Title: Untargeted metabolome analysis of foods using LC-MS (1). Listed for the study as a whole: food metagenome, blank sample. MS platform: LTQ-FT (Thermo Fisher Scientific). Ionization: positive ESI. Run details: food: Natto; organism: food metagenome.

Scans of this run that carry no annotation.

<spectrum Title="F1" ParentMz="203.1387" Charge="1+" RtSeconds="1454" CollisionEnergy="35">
<MZ>86.091 132.018 156.969 174.866 185.030</MZ>
<rel_int>2 100 50 2 50</rel_int>
</spectrum>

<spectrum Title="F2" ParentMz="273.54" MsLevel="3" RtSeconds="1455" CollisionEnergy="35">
<MZ>239.009</MZ>
<rel_int>100</rel_int>
</spectrum>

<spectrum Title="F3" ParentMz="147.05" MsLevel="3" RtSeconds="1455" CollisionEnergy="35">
<MZ>129.977</MZ>
<rel_int>100</rel_int>
</spectrum>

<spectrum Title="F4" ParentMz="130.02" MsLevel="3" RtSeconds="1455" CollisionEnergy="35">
<MZ>83.886 101.825</MZ>
<rel_int>100 9</rel_int>
</spectrum>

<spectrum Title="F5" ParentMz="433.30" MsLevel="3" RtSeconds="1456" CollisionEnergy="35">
<MZ>157.111 158.129 234.050 240.202 251.436 268.185 269.193 270.294 277.191 286.261 289.102 294.044 296.071 398.463 399.409 405.029 415.417 416.329</MZ>
<rel_int>32 4 3 71 2 87 5 2 2 100 4 7 2 9 6 3 13 99</rel_int>
</spectrum>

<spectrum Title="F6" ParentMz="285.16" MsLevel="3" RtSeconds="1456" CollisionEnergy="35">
<MZ>99.062 114.024 139.134 157.155 158.130 171.025 191.086 208.189 209.199 223.974 225.141 226.192 227.298 251.231 257.231 267.240 268.145 269.185</MZ>
<rel_int>2 3 3 3 3 3 2 8 3 3 20 9 4 30 37 19 100 4</rel_int>
</spectrum>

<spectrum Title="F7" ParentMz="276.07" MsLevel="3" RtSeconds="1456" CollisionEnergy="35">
<MZ>138.032 144.021 167.864 186.013</MZ>
<rel_int>13 3 49 100</rel_int>
</spectrum>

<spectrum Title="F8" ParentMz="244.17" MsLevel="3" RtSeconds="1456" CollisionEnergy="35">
<MZ>130.037 146.880 208.996 226.032 227.165</MZ>
<rel_int>13 100 4 9 64</rel_int>
</spectrum>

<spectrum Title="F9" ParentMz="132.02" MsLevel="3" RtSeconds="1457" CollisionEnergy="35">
<MZ>85.967</MZ>
<rel_int>100</rel_int>
</spectrum>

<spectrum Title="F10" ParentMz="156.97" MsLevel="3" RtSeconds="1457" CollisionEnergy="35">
<MZ>86.026 87.904 88.932 100.028 128.908 138.827</MZ>
<rel_int>100 6 5 3 6 3</rel_int>
</spectrum>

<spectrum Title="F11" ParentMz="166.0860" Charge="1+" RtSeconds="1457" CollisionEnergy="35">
<MZ>119.987 148.925</MZ>
<rel_int>100 9</rel_int>
</spectrum>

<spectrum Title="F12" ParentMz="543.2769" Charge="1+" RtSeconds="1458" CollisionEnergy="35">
<MZ>171.126 198.982 231.093 244.208 268.179 302.182 310.081 313.254 327.184 328.186 331.207 345.156 410.264 455.157 524.469 525.406 526.307 533.554</MZ>
<rel_int>3 11 27 4 3 4 2 100 24 10 3 73 5 14 4 14 19 6</rel_int>
</spectrum>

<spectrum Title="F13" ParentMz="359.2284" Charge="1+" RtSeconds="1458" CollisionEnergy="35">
<MZ>129.083 129.946 146.956 199.068 211.053 212.082 213.028 227.042 231.232 242.148 245.171 246.123 341.237 342.128 346.705 350.018 350.734</MZ>
<rel_int>3 24 100 2 7 2 7 7 3 4 14 5 4 3 2 6 4</rel_int>
</spectrum>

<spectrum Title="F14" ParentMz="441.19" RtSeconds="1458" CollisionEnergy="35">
<MZ>147.000 227.132 230.064 244.106 245.109 276.015 284.119 327.304 341.187 352.974 366.838 375.179 380.398 396.229 422.363 423.353 431.522 432.332</MZ>
<rel_int>4 5 5 100 14 57 11 4 4 4 8 4 11 5 44 27 60 8</rel_int>
</spectrum>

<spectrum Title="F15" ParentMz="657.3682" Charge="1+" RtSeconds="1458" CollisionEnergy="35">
<MZ>373.306 424.283 452.322 453.422 470.270 487.480 510.404 538.452 539.387 551.299 552.370 556.456 557.385 595.446 613.474 638.550 639.445 640.455</MZ>
<rel_int>6 23 7 8 37 20 10 39 8 7 7 42 11 100 14 8 42 55</rel_int>
</spectrum>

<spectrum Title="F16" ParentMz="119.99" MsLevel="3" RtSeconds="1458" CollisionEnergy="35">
<MZ>92.902 102.998</MZ>
<rel_int>100 58</rel_int>
</spectrum>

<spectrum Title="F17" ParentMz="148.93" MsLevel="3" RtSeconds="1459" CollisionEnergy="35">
<MZ>130.957</MZ>
<rel_int>100</rel_int>
</spectrum>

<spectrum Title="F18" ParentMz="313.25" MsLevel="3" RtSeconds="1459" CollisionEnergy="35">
<MZ>171.056 199.072 214.057 242.069 268.084 285.093 295.190</MZ>
<rel_int>26 100 8 18 22 4 3</rel_int>
</spectrum>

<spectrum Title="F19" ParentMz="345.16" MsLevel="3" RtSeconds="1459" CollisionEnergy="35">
<MZ>212.089 231.152 327.149 328.199</MZ>
<rel_int>10 9 100 40</rel_int>
</spectrum>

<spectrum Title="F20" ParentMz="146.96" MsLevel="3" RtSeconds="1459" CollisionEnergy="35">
<MZ>100.810 130.008</MZ>
<rel_int>2 100</rel_int>
</spectrum>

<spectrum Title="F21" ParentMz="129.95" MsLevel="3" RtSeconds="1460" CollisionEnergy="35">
<MZ>83.983 102.031</MZ>
<rel_int>100 19</rel_int>
</spectrum>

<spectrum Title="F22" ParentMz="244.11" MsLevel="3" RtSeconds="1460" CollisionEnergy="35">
<MZ>101.048 129.964 147.003 180.285 226.133 227.217</MZ>
<rel_int>6 6 100 4 4 96</rel_int>
</spectrum>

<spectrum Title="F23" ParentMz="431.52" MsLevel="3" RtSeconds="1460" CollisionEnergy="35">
<MZ>218.938 223.103 244.039 256.099 263.188 332.203 335.067 338.370 341.035 349.851 350.896 358.503 392.800 400.892 405.383 412.442 417.457 422.909</MZ>
<rel_int>24 12 39 10 13 16 6 19 11 21 13 44 25 12 60 11 13 100</rel_int>
</spectrum>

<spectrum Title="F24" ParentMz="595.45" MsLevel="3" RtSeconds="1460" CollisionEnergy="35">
<MZ>237.160 351.396 368.219 381.494 390.388 396.489 408.195 424.265 425.377 441.462 462.160 464.390 476.447 498.304 510.339 538.425 577.629 578.399</MZ>
<rel_int>7 36 31 10 8 9 40 39 19 7 7 9 7 10 38 100 14 18</rel_int>
</spectrum>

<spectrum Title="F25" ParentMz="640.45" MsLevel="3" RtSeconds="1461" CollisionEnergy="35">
<MZ>237.290 356.271 383.552 424.358 428.375 436.584 441.658 453.273 470.289 521.174 539.223 578.506 596.517 598.476 605.318 612.440 622.418 623.410</MZ>
<rel_int>8 44 5 16 12 8 7 100 40 14 9 28 27 12 9 19 39 30</rel_int>
</spectrum>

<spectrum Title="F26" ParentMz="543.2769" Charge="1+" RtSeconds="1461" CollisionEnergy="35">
<MZ>171.049 198.982 212.018 231.154 242.099 268.145 302.169 311.150 313.162 327.141 328.149 331.340 345.141 410.318 455.279 525.506 526.289</MZ>
<rel_int>3 10 2 30 4 3 2 5 100 26 9 2 97 7 13 11 19</rel_int>
</spectrum>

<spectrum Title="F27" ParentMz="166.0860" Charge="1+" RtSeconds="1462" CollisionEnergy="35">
<MZ>119.934 148.969</MZ>
<rel_int>100 9</rel_int>
</spectrum>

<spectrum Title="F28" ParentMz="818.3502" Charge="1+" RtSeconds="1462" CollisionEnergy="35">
<MZ>414.252 455.359 466.156 484.270 501.324 520.290 535.275 536.269 552.382 553.282 570.280 571.374 588.331 648.337 705.365 782.422 800.329 801.463</MZ>
<rel_int>31 13 21 16 20 27 29 13 36 46 48 29 62 48 12 49 100 22</rel_int>
</spectrum>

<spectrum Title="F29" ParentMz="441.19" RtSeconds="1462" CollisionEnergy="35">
<MZ>227.208 244.091 245.209 263.153 276.105 284.331 341.275 353.117 356.335 367.022 380.338 381.420 408.966 418.285 422.333 423.306 431.465 432.465</MZ>
<rel_int>6 100 10 6 40 9 5 7 4 13 21 6 4 7 54 42 68 10</rel_int>
</spectrum>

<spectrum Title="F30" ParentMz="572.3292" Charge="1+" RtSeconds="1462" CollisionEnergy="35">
<MZ>253.162 270.267 285.091 303.206 372.283 373.223 379.392 389.336 390.284 407.327 425.380 457.430 470.364 537.305 553.750 554.447 555.464 562.702</MZ>
<rel_int>53 82 17 36 11 10 8 20 34 100 22 13 8 23 9 49 91 9</rel_int>
</spectrum>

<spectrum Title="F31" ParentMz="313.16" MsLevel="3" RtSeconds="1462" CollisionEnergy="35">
<MZ>171.148 199.103 214.188 242.120 268.191 285.134 295.420</MZ>
<rel_int>26 100 13 20 16 6 4</rel_int>
</spectrum>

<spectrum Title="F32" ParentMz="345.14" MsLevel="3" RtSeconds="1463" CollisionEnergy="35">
<MZ>212.127 231.126 310.230 311.101 327.160 328.100</MZ>
<rel_int>11 9 2 3 100 47</rel_int>
</spectrum>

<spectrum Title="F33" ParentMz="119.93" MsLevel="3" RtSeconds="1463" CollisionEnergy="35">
<MZ>92.988 102.988 108.904</MZ>
<rel_int>71 100 14</rel_int>
</spectrum>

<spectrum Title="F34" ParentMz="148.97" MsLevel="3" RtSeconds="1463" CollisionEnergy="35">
<MZ>131.177</MZ>
<rel_int>100</rel_int>
</spectrum>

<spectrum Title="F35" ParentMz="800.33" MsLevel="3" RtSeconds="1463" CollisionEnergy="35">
<MZ>317.703 385.032 478.117 502.232 517.343 524.277 534.216 535.296 552.359 553.296 570.244 649.839 650.569 669.168 687.551 764.400 782.355 783.264</MZ>
<rel_int>12 22 10 13 34 11 22 53 38 41 19 10 21 15 14 45 100 20</rel_int>
</spectrum>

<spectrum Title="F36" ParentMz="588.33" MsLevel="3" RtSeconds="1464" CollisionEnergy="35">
<MZ>200.758 383.289 385.212 403.326 424.321 442.139 460.232 475.263 483.260 495.589 534.184 535.236 536.325 542.485 552.215 553.350 570.299 571.381</MZ>
<rel_int>10 10 37 40 12 10 13 16 22 14 8 14 6 6 29 75 100 87</rel_int>
</spectrum>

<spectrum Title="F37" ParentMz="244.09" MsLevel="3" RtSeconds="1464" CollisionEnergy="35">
<MZ>130.106 147.016 227.050</MZ>
<rel_int>12 88 100</rel_int>
</spectrum>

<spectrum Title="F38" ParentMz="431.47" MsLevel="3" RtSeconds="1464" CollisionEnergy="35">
<MZ>209.335 295.790 331.241 348.503 359.041 378.805 380.605 381.520 400.443 408.985 413.387 414.005 423.018</MZ>
<rel_int>48 22 33 22 51 39 17 100 48 16 55 40 29</rel_int>
</spectrum>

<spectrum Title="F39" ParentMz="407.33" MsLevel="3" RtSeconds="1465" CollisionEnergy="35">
<MZ>152.980 180.086 198.068 209.219 210.177 227.140 252.229 253.077 254.278 270.168 322.263 361.424 363.504 365.461 372.272 379.259 389.435 390.411</MZ>
<rel_int>3 34 22 14 2 19 25 3 12 20 10 3 2 10 16 9 100 62</rel_int>
</spectrum>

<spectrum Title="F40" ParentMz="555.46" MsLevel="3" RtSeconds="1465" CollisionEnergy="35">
<MZ>235.194 285.147 303.148 373.335 390.445 398.391 408.445 426.562 453.367 470.329 483.665 495.573 510.481 511.923 512.558 527.396 537.281 538.380</MZ>
<rel_int>14 43 91 12 15 15 50 18 19 71 27 13 21 40 18 76 100 61</rel_int>
</spectrum>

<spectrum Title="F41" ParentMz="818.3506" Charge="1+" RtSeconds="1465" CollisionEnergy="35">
<MZ>414.237 455.344 484.332 501.339 520.278 535.214 536.261 552.401 553.240 570.336 571.316 588.369 648.295 705.281 764.337 782.375 800.361 801.498</MZ>
<rel_int>27 18 17 22 25 33 15 42 48 54 44 63 45 19 20 57 100 16</rel_int>
</spectrum>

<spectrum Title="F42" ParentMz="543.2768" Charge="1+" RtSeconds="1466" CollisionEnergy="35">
<MZ>171.064 199.028 231.023 242.046 244.167 268.038 310.205 311.075 313.130 327.078 328.038 331.278 345.131 410.186 455.188 525.253 526.327 533.918</MZ>
<rel_int>3 15 32 5 3 4 3 5 100 34 10 3 100 5 11 18 28 3</rel_int>
</spectrum>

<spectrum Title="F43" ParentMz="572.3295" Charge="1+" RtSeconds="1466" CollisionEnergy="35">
<MZ>211.083 227.162 253.262 270.326 285.207 297.106 303.255 322.221 372.272 373.301 389.339 390.353 407.421 425.318 537.365 538.392 554.397 555.394</MZ>
<rel_int>6 7 46 68 18 8 40 8 10 13 22 31 100 35 24 7 32 62</rel_int>
</spectrum>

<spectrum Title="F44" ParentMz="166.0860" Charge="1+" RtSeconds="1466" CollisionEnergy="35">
<MZ>119.968 148.894</MZ>
<rel_int>100 9</rel_int>
</spectrum>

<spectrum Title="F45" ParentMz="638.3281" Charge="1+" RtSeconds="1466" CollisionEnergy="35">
<MZ>235.112 253.079 283.188 324.089 380.324 393.276 406.414 411.273 422.342 423.367 440.368 462.406 516.315 533.304 603.370 604.426 620.316 621.425</MZ>
<rel_int>25 28 9 16 36 23 8 100 13 64 46 9 14 61 13 11 71 60</rel_int>
</spectrum>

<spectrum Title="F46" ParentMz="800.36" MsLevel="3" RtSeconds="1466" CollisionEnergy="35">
<MZ>329.416 387.474 442.124 517.153 534.261 535.491 552.182 553.348 570.278 630.552 631.752 667.316 669.451 671.538 686.349 764.484 782.372 783.329</MZ>
<rel_int>10 11 16 37 23 17 38 20 45 16 12 9 10 9 12 42 100 22</rel_int>
</spectrum>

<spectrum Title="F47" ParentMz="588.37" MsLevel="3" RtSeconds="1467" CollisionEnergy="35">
<MZ>272.156 339.323 357.054 371.058 385.015 388.187 403.309 414.496 442.015 460.405 466.279 535.470 540.307 552.245 553.156 570.219 571.324 572.398</MZ>
<rel_int>11 7 16 10 9 45 13 8 11 13 13 20 11 77 93 79 100 7</rel_int>
</spectrum>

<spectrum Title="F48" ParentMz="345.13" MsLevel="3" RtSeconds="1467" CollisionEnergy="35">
<MZ>195.059 212.009 231.053 310.066 311.137 327.178 328.096</MZ>
<rel_int>3 8 7 3 3 100 42</rel_int>
</spectrum>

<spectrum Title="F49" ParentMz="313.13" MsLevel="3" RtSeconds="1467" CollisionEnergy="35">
<MZ>171.080 198.472 199.103 214.134 242.077 268.182 285.141 295.248</MZ>
<rel_int>21 10 100 12 24 18 3 4</rel_int>
</spectrum>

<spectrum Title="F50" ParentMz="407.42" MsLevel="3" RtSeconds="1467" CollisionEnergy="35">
<MZ>180.062 181.315 191.888 198.006 227.241 234.920 252.206 253.090 254.287 270.135 322.132 347.185 361.404 372.409 373.260 389.295 390.355 391.432</MZ>
<rel_int>23 4 6 17 12 7 21 4 16 15 5 5 11 9 5 69 100 4</rel_int>
</spectrum>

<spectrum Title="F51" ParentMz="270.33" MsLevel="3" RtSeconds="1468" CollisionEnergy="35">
<MZ>182.055 210.115 211.167 225.092 228.011 252.514 253.162</MZ>
<rel_int>3 6 67 2 3 6 100</rel_int>
</spectrum>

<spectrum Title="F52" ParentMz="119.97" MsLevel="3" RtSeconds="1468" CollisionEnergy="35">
<MZ>92.968 103.127</MZ>
<rel_int>100 53</rel_int>
</spectrum>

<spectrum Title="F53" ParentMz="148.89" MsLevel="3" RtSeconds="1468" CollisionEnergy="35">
<MZ>131.031</MZ>
<rel_int>100</rel_int>
</spectrum>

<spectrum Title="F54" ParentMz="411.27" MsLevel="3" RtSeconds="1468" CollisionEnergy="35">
<MZ>235.222 306.300 324.203 375.161 393.293</MZ>
<rel_int>23 13 25 7 100</rel_int>
</spectrum>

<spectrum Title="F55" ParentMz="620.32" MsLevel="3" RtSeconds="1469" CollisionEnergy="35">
<MZ>253.064 306.253 347.202 358.840 375.133 393.177 404.346 422.224 471.255 529.896 531.394 574.633 584.181 585.390 586.374 592.469 602.387 603.410</MZ>
<rel_int>25 12 12 11 23 53 11 11 10 15 9 10 11 18 10 35 65 100</rel_int>
</spectrum>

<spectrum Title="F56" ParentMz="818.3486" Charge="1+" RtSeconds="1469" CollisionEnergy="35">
<MZ>414.321 455.201 466.206 483.200 484.294 520.323 535.257 536.253 552.240 553.217 570.268 571.297 588.316 648.286 764.553 782.401 800.398 801.537</MZ>
<rel_int>40 21 28 18 30 42 43 19 31 81 59 62 77 67 44 66 100 21</rel_int>
</spectrum>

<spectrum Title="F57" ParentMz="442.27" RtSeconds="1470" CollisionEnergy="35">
<MZ>227.087 244.140 276.073 277.167</MZ>
<rel_int>2 100 8 4</rel_int>
</spectrum>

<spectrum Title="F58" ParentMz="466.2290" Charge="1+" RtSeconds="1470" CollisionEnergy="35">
<MZ>146.948 169.038 170.002 186.036 187.088 204.045 235.166 263.023 303.111 313.306 320.232 431.290 448.264 449.342</MZ>
<rel_int>4 3 18 3 22 93 10 23 3 2 15 21 100 7</rel_int>
</spectrum>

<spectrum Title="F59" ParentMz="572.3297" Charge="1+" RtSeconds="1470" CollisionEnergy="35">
<MZ>211.173 252.154 253.267 270.162 285.167 297.131 303.155 322.249 373.271 389.350 390.359 407.310 408.339 425.404 537.418 553.448 554.438 555.383</MZ>
<rel_int>9 9 51 64 13 19 35 8 9 23 25 100 8 21 14 18 44 56</rel_int>
</spectrum>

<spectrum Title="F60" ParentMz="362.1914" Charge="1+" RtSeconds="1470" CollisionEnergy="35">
<MZ>215.096 230.011 243.035 297.166 325.060 326.210 343.122 344.192</MZ>
<rel_int>3 4 79 6 8 5 16 100</rel_int>
</spectrum>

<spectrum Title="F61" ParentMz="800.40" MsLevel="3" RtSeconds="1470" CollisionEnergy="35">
<MZ>299.163 352.369 441.726 484.373 517.374 524.391 534.290 535.235 552.148 553.223 570.400 667.969 687.261 729.505 764.198 772.591 782.432 783.425</MZ>
<rel_int>11 18 16 9 34 24 38 17 21 22 34 20 22 17 59 10 100 16</rel_int>
</spectrum>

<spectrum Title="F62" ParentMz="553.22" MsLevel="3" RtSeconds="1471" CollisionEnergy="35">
<MZ>203.262 240.209 313.105 314.276 332.336 351.015 353.523 438.447 466.205 478.298 491.512 507.156 517.077 518.259 525.347 534.258 535.299 536.270</MZ>
<rel_int>4 3 5 5 5 13 6 8 5 6 8 14 17 8 7 18 100 30</rel_int>
</spectrum>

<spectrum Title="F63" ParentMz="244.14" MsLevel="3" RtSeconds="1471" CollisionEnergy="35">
<MZ>130.033 146.977 226.230 227.139</MZ>
<rel_int>8 100 10 79</rel_int>
</spectrum>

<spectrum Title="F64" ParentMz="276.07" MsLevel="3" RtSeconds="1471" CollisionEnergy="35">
<MZ>138.053 167.890 186.078</MZ>
<rel_int>14 47 100</rel_int>
</spectrum>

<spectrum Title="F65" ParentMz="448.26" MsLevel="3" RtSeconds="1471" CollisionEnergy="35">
<MZ>263.135 313.178 431.245</MZ>
<rel_int>4 25 100</rel_int>
</spectrum>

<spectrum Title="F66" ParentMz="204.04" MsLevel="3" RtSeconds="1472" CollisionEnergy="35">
<MZ>146.937 168.917 169.984 186.056 187.005</MZ>
<rel_int>2 3 4 18 100</rel_int>
</spectrum>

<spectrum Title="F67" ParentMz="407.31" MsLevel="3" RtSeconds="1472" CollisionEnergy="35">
<MZ>134.913 162.339 167.015 180.017 191.972 197.836 227.282 252.317 264.926 270.136 361.109 373.557 389.410 390.385</MZ>
<rel_int>5 5 15 8 4 6 16 53 15 3 13 11 87 100</rel_int>
</spectrum>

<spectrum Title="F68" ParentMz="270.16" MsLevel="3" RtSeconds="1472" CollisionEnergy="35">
<MZ>183.224 210.473 211.222 225.138 228.351 236.114 253.252</MZ>
<rel_int>2 24 66 7 4 6 100</rel_int>
</spectrum>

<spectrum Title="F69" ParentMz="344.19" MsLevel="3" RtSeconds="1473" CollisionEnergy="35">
<MZ>213.083 231.099 243.183 326.211</MZ>
<rel_int>33 33 6 100</rel_int>
</spectrum>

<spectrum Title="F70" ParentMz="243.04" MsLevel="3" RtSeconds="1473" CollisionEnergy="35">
<MZ>85.975 215.113</MZ>
<rel_int>3 100</rel_int>
</spectrum>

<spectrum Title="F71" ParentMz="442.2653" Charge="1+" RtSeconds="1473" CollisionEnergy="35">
<MZ>244.106 276.019 277.034</MZ>
<rel_int>100 5 3</rel_int>
</spectrum>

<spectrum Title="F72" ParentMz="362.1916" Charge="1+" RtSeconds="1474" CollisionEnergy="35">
<MZ>215.092 243.069 325.179 326.325 344.171</MZ>
<rel_int>4 76 2 2 100</rel_int>
</spectrum>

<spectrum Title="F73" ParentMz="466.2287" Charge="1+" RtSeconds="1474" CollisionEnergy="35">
<MZ>146.967 169.020 170.038 186.217 186.993 204.067 235.099 253.229 263.086 303.243 313.190 320.126 373.858 431.218 448.193 449.137</MZ>
<rel_int>5 3 18 6 19 100 11 4 20 4 2 8 3 19 80 7</rel_int>
</spectrum>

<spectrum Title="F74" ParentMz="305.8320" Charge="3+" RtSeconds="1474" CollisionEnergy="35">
<MZ>229.084 335.652 344.400 393.092 401.921</MZ>
<rel_int>6 6 51 6 100</rel_int>
</spectrum>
